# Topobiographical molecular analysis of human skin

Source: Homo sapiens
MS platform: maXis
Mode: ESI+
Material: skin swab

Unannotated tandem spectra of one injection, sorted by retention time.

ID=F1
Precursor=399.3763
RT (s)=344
# Ion m/z, Abundance
98.070, 55
105.034, 49
109.103, 40
116.069, 40
127.965, 40
137.097, 42
157.082, 45
159.078, 53
167.105, 40
183.034, 42
191.102, 45
195.139, 42
196.180, 51
209.119, 42
221.228, 51
231.138, 45
237.018, 47
242.950, 42
244.080, 59
261.165, 53
269.159, 45
295.192, 45
296.295, 999
297.173, 47
297.295, 276
297.329, 51
298.299, 47
320.707, 42
334.228, 47
363.242, 40
365.229, 47
370.195, 38
371.227, 42
379.250, 40
380.176, 40
383.299, 85

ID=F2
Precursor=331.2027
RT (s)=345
# Ion m/z, Abundance
105.034, 322
106.033, 38
139.112, 30
149.000, 49
149.059, 999
150.063, 129
155.107, 37
163.078, 35
168.009, 35
171.105, 37
185.125, 38
192.090, 35
193.119, 45
201.112, 35
239.241, 28
270.888, 33
289.027, 35
294.227, 30
295.223, 23
309.113, 35
311.217, 30
315.127, 97
329.133, 33
329.194, 24

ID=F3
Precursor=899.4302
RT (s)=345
# Ion m/z, Abundance
103.049, 509
105.068, 509
109.103, 685
129.070, 607
131.086, 842
133.100, 489
157.100, 861
167.083, 666
171.114, 783
177.002, 509
179.082, 509
191.078, 509
193.100, 568
196.121, 509
197.133, 509
199.145, 627
211.114, 529
235.145, 646
272.120, 548
277.196, 646
281.148, 489
296.105, 548
313.185, 529
337.218, 744
398.230, 627
419.222, 744
431.276, 509
479.249, 979
599.291, 529
619.326, 568
625.130, 509
648.345, 509
659.308, 725
849.355, 685
895.433, 999
896.423, 509

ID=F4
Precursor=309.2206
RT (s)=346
# Ion m/z, Abundance
91.054, 30
107.086, 68
109.032, 52
119.087, 32
123.043, 30
123.118, 30
126.103, 30
135.081, 122
136.084, 37
145.070, 30
151.114, 69
153.091, 291
163.075, 212
165.091, 151
171.103, 94
172.110, 32
176.104, 30
177.128, 60
178.134, 44
179.105, 56
193.120, 65
235.167, 33
245.187, 49
247.205, 48
251.236, 38
263.201, 86
264.203, 87
265.207, 57
273.184, 44
274.189, 33
279.184, 38
291.195, 999
292.198, 228
293.203, 61
307.092, 178
307.230, 49

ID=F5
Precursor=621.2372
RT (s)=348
# Ion m/z, Abundance
105.038, 68
115.051, 65
123.082, 65
125.096, 62
127.114, 85
133.085, 68
133.101, 127
157.094, 68
187.040, 68
208.131, 62
209.119, 62
261.108, 65
263.161, 71
264.246, 82
269.108, 68
284.153, 80
291.184, 74
307.099, 62
309.116, 71
337.103, 999
337.205, 74
338.052, 62
338.105, 339
339.112, 80
349.711, 80
352.251, 62
356.038, 74
365.134, 168
392.143, 68
409.221, 85
411.747, 65
420.239, 77
476.764, 71
497.273, 77
619.293, 71
619.399, 94

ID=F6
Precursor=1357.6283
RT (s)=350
# Ion m/z, Abundance
119.086, 302
179.112, 245
189.096, 194
195.098, 245
197.132, 194
207.117, 252
216.244, 180
227.147, 173
245.130, 223
261.162, 173
281.161, 201
555.307, 237
675.354, 194
693.347, 187
796.411, 266
877.386, 201
938.436, 223
997.431, 237
998.434, 245
1057.470, 259
1117.492, 216
1118.487, 359
1177.497, 460
1178.511, 474
1179.500, 309
1237.511, 999
1238.518, 575
1239.532, 367
1240.507, 252
1297.547, 927
1298.551, 431
1299.553, 482
1300.531, 216
1352.627, 338
1353.601, 280
1354.601, 302

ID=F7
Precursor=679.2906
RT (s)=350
# Ion m/z, Abundance
105.068, 54
117.069, 78
141.091, 54
143.077, 54
149.070, 65
153.056, 62
156.088, 54
173.137, 89
201.126, 62
223.086, 59
227.138, 65
232.139, 67
233.125, 59
245.143, 65
265.139, 57
277.999, 59
288.139, 59
319.192, 70
325.159, 59
331.229, 57
337.103, 543
337.234, 59
338.106, 267
365.135, 999
366.136, 332
367.146, 86
387.198, 70
467.781, 59
469.213, 57
483.229, 62
497.295, 57
512.219, 76
524.679, 62
563.842, 78
621.372, 57
646.685, 57

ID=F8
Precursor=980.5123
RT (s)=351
# Ion m/z, Abundance
95.900, 368
117.069, 513
119.082, 329
121.065, 552
125.897, 355
129.071, 552
154.073, 342
159.117, 329
167.086, 565
181.106, 447
182.115, 447
193.102, 762
195.118, 460
197.128, 565
206.111, 657
207.112, 500
210.135, 381
221.138, 959
249.161, 473
283.145, 368
363.234, 407
395.248, 355
421.071, 368
423.254, 342
483.265, 513
505.250, 657
543.301, 723
565.283, 447
566.262, 434
625.305, 342
745.349, 473
805.348, 355
903.419, 999
904.427, 710
905.422, 368
940.970, 342

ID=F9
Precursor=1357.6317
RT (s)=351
# Ion m/z, Abundance
105.074, 222
115.077, 222
128.064, 222
195.114, 333
245.132, 268
259.174, 231
277.165, 388
377.227, 268
385.217, 314
395.217, 361
419.233, 231
555.296, 296
577.302, 259
583.813, 250
615.331, 305
676.357, 398
878.405, 277
937.417, 305
997.456, 296
999.444, 250
1057.479, 472
1117.487, 601
1177.508, 786
1178.492, 305
1179.509, 314
1237.521, 915
1238.519, 472
1239.492, 333
1239.543, 370
1297.535, 999
1298.557, 777
1299.524, 287
1300.530, 277
1352.621, 231
1353.611, 379
1354.596, 324

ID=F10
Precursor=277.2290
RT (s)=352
# Ion m/z, Abundance
94.080, 125
95.087, 478
99.989, 141
107.046, 233
107.085, 293
109.101, 798
119.090, 233
121.102, 347
123.115, 423
127.075, 250
131.090, 228
135.115, 494
137.100, 147
137.132, 222
139.106, 125
149.131, 326
151.105, 136
160.119, 125
160.992, 141
161.094, 125
163.113, 288
163.142, 304
165.130, 125
172.025, 125
173.129, 206
176.162, 136
177.126, 695
181.125, 733
191.143, 250
195.138, 999
209.155, 309
213.158, 130
219.207, 174
223.166, 206
237.191, 293
259.202, 233

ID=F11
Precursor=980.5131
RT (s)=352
# Ion m/z, Abundance
84.076, 328
91.054, 370
119.088, 356
127.037, 315
147.114, 328
161.093, 315
169.100, 356
179.086, 411
182.106, 315
193.102, 424
195.114, 520
245.134, 342
250.166, 315
267.105, 328
275.129, 575
303.216, 657
363.232, 671
385.197, 315
423.250, 370
430.264, 438
505.253, 370
543.291, 424
544.293, 356
604.302, 561
625.305, 328
663.316, 534
685.315, 397
705.259, 328
745.690, 315
824.277, 328
832.208, 328
903.417, 999
904.421, 671
905.448, 424
936.894, 342
960.466, 370

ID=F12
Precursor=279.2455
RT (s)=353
# Ion m/z, Abundance
95.085, 692
97.068, 324
107.088, 299
109.100, 760
121.063, 213
121.102, 239
123.076, 290
123.091, 230
123.116, 999
127.074, 230
131.088, 307
133.102, 401
135.079, 376
135.117, 307
137.132, 453
145.098, 376
150.094, 230
151.148, 478
159.124, 350
161.130, 384
163.078, 222
163.119, 384
163.150, 529
166.056, 213
173.131, 504
177.132, 248
177.164, 213
181.120, 350
188.151, 333
195.140, 623
205.154, 461
219.210, 324
221.148, 324
237.182, 256
261.222, 435
277.215, 649
